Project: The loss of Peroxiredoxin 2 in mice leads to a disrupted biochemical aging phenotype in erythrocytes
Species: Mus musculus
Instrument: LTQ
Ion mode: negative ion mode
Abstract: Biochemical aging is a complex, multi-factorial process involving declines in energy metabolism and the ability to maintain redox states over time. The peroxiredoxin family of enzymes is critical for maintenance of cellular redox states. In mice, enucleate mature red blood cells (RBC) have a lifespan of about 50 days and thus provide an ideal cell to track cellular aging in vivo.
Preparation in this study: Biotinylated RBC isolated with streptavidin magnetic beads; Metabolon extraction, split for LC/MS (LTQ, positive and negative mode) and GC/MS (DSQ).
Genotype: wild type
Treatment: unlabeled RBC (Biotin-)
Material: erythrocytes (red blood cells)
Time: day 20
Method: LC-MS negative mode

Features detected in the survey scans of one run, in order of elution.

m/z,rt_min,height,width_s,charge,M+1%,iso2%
392.6,5.39,7.2e3,4,-,-,-
485.4,5.39,6.7e3,6,1,49,-
487.4,5.39,6.3e3,3,-,-,-
193.2,5.39,5.2e3,7,-,-,-
655.0,5.39,3.4e3,3,-,-,-
450.3,5.39,3.3e3,4,-,-,-
154.2,5.39,3.0e3,4,-,-,-
555.4,5.40,1.1e4,3,-,-,-
400.0,5.40,1.1e4,4,-,-,-
875.7,5.40,1.0e4,5,-,-,-
520.0,5.40,9.3e3,3,-,-,-
287.2,5.40,7.3e3,4,-,-,-
407.7,5.40,7.1e3,5,-,-,-
554.6,5.40,6.7e3,6,-,-,-
335.4,5.40,6.4e3,5,-,-,-
849.1,5.40,6.3e3,4,-,-,-
120.1,5.40,6.2e3,5,-,-,-
434.4,5.40,6.1e3,4,-,-,-
529.4,5.40,5.2e3,4,-,-,-
872.7,5.40,5.1e3,2,-,-,-
690.8,5.40,5.0e3,3,-,-,-
664.6,5.40,4.6e3,3,-,-,-
805.7,5.40,2.7e3,6,-,-,-
685.4,5.40,2.5e3,4,-,-,-
506.9,5.41,1.4e4,4,-,-,-
309.4,5.41,1.1e4,2,-,-,-
307.3,5.41,9.8e3,3,-,-,-
419.3,5.41,9.0e3,3,-,-,-
766.5,5.41,6.1e3,8,-,-,-
617.5,5.41,5.4e3,3,-,-,-
464.7,5.41,5.2e3,9,-,-,-
494.6,5.41,4.7e3,2,-,-,-
848.1,5.41,4.1e3,3,-,-,-
472.2,5.41,1.0e4,3,-,-,-
457.3,5.41,9.3e3,12,-,-,-
131.1,5.41,9.1e3,4,-,-,-
506.5,5.41,8.6e3,3,-,-,-
497.2,5.41,6.9e3,4,-,-,-
108.0,5.41,5.7e3,15,-,-,-
111.2,5.41,5.4e3,4,-,-,-
